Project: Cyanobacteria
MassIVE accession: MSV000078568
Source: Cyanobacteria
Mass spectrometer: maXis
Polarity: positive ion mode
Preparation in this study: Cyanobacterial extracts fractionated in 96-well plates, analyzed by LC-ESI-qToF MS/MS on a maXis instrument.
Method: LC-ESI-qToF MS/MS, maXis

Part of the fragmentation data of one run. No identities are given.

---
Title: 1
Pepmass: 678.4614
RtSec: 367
masses: [105.067,128.118,131.072,133.085,158.103,173.124,175.094,175.144,189.032,218.939,247.208,248.133,260.119,320.876,332.202,341.218,371.215,376.243,384.164,389.248,419.196,424.124,457.212,485.329,511.331,547.211,554.629,589.737,611.270,635.087,652.494,656.323,661.391,662.462,663.446,676.416]
heights: [39,41,51,46,38,40,48,54,42,37,100,45,38,41,48,38,42,40,45,45,39,43,38,41,38,42,54,39,47,39,42,38,50,76,43,39]

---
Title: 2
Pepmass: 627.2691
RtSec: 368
masses: [105.065,111.079,121.102,127.113,186.064,195.106,200.962,208.141,244.115,279.177,301.156,349.247,390.919,405.728,406.212,406.714,413.166,429.140,431.791,483.446,506.801,515.603,527.335,529.356,530.267,543.325,543.377,544.333,545.347,546.351,547.358,548.363,549.371,576.721,598.002,625.261]
heights: [7,6,6,7,8,6,7,6,8,6,7,6,6,6,7,7,6,7,6,8,8,7,6,10,8,8,8,8,17,24,100,24,7,9,7,31]

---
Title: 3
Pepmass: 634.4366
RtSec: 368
masses: [133.044,135.079,152.073,160.072,171.067,174.024,177.121,215.174,247.205,254.151,261.032,261.177,287.104,291.234,320.178,335.180,405.721,408.088,414.729,415.138,427.332,450.552,506.720,549.364,557.234,574.410,580.681,591.290,599.181,600.014,617.420,631.297,631.375,631.467,632.753,632.813]
heights: [44,34,43,33,36,35,53,36,51,36,40,33,39,35,35,34,72,36,34,46,38,36,36,100,34,39,51,36,35,39,47,57,58,39,34,35]

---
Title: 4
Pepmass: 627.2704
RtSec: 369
masses: [95.085,125.095,136.110,145.067,149.137,168.097,201.126,221.149,270.126,307.122,335.179,381.065,406.208,421.312,448.079,462.304,463.303,480.068,486.825,529.340,543.327,543.576,544.330,545.344,546.345,547.360,548.180,548.364,549.110,549.369,550.344,567.239,589.384,624.381,625.271,625.359]
heights: [4,5,4,4,4,4,4,5,4,4,4,5,4,4,5,4,8,5,4,11,10,5,8,30,14,100,4,41,4,7,5,4,4,5,20,4]

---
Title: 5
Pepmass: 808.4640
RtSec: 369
masses: [133.097,199.118,201.086,234.134,249.974,285.074,295.162,314.961,315.091,354.713,421.762,436.264,526.926,532.767,557.292,574.992,582.374,582.754,625.369,640.374,642.421,664.778,668.741,677.369,711.426,722.406,723.265,723.413,736.423,737.419,738.388,738.404,738.420,748.516,764.479,783.047]
heights: [19,20,19,19,20,20,18,23,18,19,19,18,22,18,22,19,19,18,50,19,23,21,21,19,27,100,18,57,84,21,23,21,38,19,29,18]

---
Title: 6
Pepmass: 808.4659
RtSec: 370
masses: [329.190,412.730,557.339,639.373,665.452,709.421,722.415,723.405,724.417,736.422,737.432,738.414,739.405,805.974,806.464]
heights: [15,12,22,16,14,13,100,37,16,82,36,12,12,11,14]

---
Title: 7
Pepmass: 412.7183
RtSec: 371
masses: [161.143,173.135,223.117,237.112,243.142,245.232,255.148,264.079,280.146,284.120,287.153,290.147,296.152,301.135,323.219,325.685,338.693,347.931,349.302,352.875,356.188,357.161,360.842,362.920,363.698,367.314,371.816,393.315,394.316,395.297,396.304,397.327,405.725,410.753]
heights: [85,56,70,58,73,66,68,59,94,71,78,61,74,64,74,56,66,60,60,66,100,56,60,65,64,66,70,76,91,71,61,64,90,66]

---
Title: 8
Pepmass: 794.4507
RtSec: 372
masses: [212.891,259.127,260.112,263.193,264.940,271.128,367.725,377.681,387.232,404.737,405.710,412.725,413.729,417.289,480.233,495.328,557.806,562.300,567.312,625.356,625.408,626.361,651.456,665.363,697.423,722.406,723.409,724.417,740.524,745.882,761.317,771.317,778.164,784.383,792.438,792.573]
heights: [12,11,10,10,11,12,11,10,10,11,12,27,14,11,10,10,13,10,20,16,19,15,12,12,11,100,39,23,10,10,11,12,10,11,16,19]

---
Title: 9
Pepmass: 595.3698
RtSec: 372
masses: [110.104,137.092,140.110,155.070,171.074,187.069,199.091,202.058,210.075,215.089,228.127,229.072,243.126,271.146,278.180,301.256,302.158,306.174,312.186,321.864,389.091,403.820,406.216,412.727,413.226,437.254,469.239,470.222,480.295,492.373,509.276,510.281,529.331,532.165,547.671,575.258]
heights: [46,38,40,41,39,45,100,44,39,38,38,45,62,50,41,39,46,38,43,57,50,40,55,42,38,40,89,42,55,41,43,44,41,40,49,40]

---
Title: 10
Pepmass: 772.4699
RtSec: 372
masses: [127.967,135.081,170.118,178.122,179.128,180.100,181.107,198.109,200.116,234.149,235.136,265.151,277.152,311.195,312.204,313.204,334.208,337.230,352.208,353.221,367.218,393.242,396.205,403.253,412.731,425.278,449.257,469.301,480.303,545.334,546.315,547.328,562.346,631.412,693.191,698.446]
heights: [24,26,68,24,23,81,36,100,24,49,51,21,22,55,62,26,63,28,29,40,32,24,24,58,26,24,50,23,49,34,34,24,49,23,26,23]

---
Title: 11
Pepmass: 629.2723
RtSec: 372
masses: [175.148,193.156,228.040,261.057,264.157,281.092,287.158,296.158,343.682,350.196,368.840,379.698,383.341,398.161,400.225,406.324,412.725,413.227,429.259,472.358,529.348,537.790,544.338,545.345,546.346,547.359,548.362,549.423,550.371,592.257,592.799,614.403,625.277,626.277,626.379,627.280]
heights: [10,6,7,7,6,6,7,6,9,6,7,7,8,7,7,7,27,8,13,6,13,7,7,22,20,88,38,7,9,7,6,7,9,8,7,100]

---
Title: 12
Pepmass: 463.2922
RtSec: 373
masses: [133.101,134.104,140.088,141.064,143.068,144.093,153.088,155.065,159.126,166.123,171.061,177.109,198.964,215.083,227.047,275.098,276.172,296.168,299.235,315.992,323.183,377.194,391.210,405.710,406.220,409.105,412.708,412.748,415.097,423.005,426.989,428.986,443.200,454.178,460.307,460.995]
heights: [50,49,62,53,67,50,55,49,49,56,99,49,60,49,49,65,57,51,93,55,52,50,52,100,51,57,52,52,64,57,55,50,59,74,57,52]
